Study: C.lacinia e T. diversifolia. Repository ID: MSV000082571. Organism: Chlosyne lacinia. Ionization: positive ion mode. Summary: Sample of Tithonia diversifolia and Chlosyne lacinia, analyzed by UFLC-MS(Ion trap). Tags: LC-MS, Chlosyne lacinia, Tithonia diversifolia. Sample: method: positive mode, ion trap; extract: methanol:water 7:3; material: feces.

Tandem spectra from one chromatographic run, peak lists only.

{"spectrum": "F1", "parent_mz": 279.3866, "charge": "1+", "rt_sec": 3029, "m_z": [243.176, 233.141, 219.113, 205.142, 201.096, 191.104, 149.120], "RelativeIntensity": [5, 3, 100, 43, 13, 5, 90]}

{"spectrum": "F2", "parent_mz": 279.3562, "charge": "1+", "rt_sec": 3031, "m_z": [261.180, 257.867, 233.180, 223.080, 219.124, 205.109, 201.111, 187.148, 164.117, 149.121], "RelativeIntensity": [9, 5, 3, 5, 97, 57, 11, 2, 3, 100]}

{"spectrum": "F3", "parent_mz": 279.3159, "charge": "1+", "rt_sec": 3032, "m_z": [260.125, 251.050, 223.084, 219.145, 205.147, 201.112, 191.023, 167.136, 149.102], "RelativeIntensity": [2, 3, 10, 100, 27, 8, 3, 12, 98]}

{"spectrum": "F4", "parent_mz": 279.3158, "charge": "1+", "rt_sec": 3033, "m_z": [250.880, 219.100, 215.085, 205.106, 201.119, 191.201, 149.125], "RelativeIntensity": [5, 100, 5, 46, 19, 4, 78]}

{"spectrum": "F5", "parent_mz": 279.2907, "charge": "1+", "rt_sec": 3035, "m_z": [273.867, 223.138, 219.157, 215.211, 205.130, 201.095, 149.115], "RelativeIntensity": [4, 5, 100, 3, 49, 8, 85]}

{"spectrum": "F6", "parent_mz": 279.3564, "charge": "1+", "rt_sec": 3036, "m_z": [255.023, 223.234, 219.113, 205.136, 201.149, 197.242, 191.086, 189.804, 149.115], "RelativeIntensity": [4, 3, 66, 58, 23, 2, 5, 2, 100]}

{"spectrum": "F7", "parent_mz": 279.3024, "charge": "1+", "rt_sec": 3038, "m_z": [255.838, 250.898, 243.179, 237.930, 219.241, 219.092, 205.129, 201.039, 199.116, 149.137], "RelativeIntensity": [3, 4, 3, 10, 7, 78, 55, 10, 3, 100]}

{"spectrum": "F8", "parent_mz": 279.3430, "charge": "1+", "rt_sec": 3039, "m_z": [262.055, 261.233, 250.930, 219.103, 205.155, 201.123, 181.086, 167.148, 150.023, 149.121], "RelativeIntensity": [2, 12, 3, 75, 52, 17, 2, 2, 3, 100]}

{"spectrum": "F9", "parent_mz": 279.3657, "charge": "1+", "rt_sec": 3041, "m_z": [261.211, 256.837, 243.054, 223.148, 219.108, 205.106, 201.195, 190.958, 149.118], "RelativeIntensity": [4, 4, 2, 6, 100, 39, 11, 4, 60]}

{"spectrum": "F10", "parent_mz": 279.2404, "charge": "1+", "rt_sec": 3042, "m_z": [261.153, 222.950, 219.131, 205.137, 201.090, 167.199, 149.125], "RelativeIntensity": [6, 6, 100, 29, 25, 2, 88]}

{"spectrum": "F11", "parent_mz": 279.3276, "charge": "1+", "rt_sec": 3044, "m_z": [261.171, 243.238, 219.171, 205.100, 201.206, 149.100], "RelativeIntensity": [5, 2, 59, 40, 5, 100]}

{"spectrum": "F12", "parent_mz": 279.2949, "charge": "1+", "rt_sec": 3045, "m_z": [249.179, 237.148, 236.148, 223.181, 219.148, 205.099, 201.150, 149.114, 143.148], "RelativeIntensity": [2, 3, 3, 2, 100, 42, 16, 96, 4]}
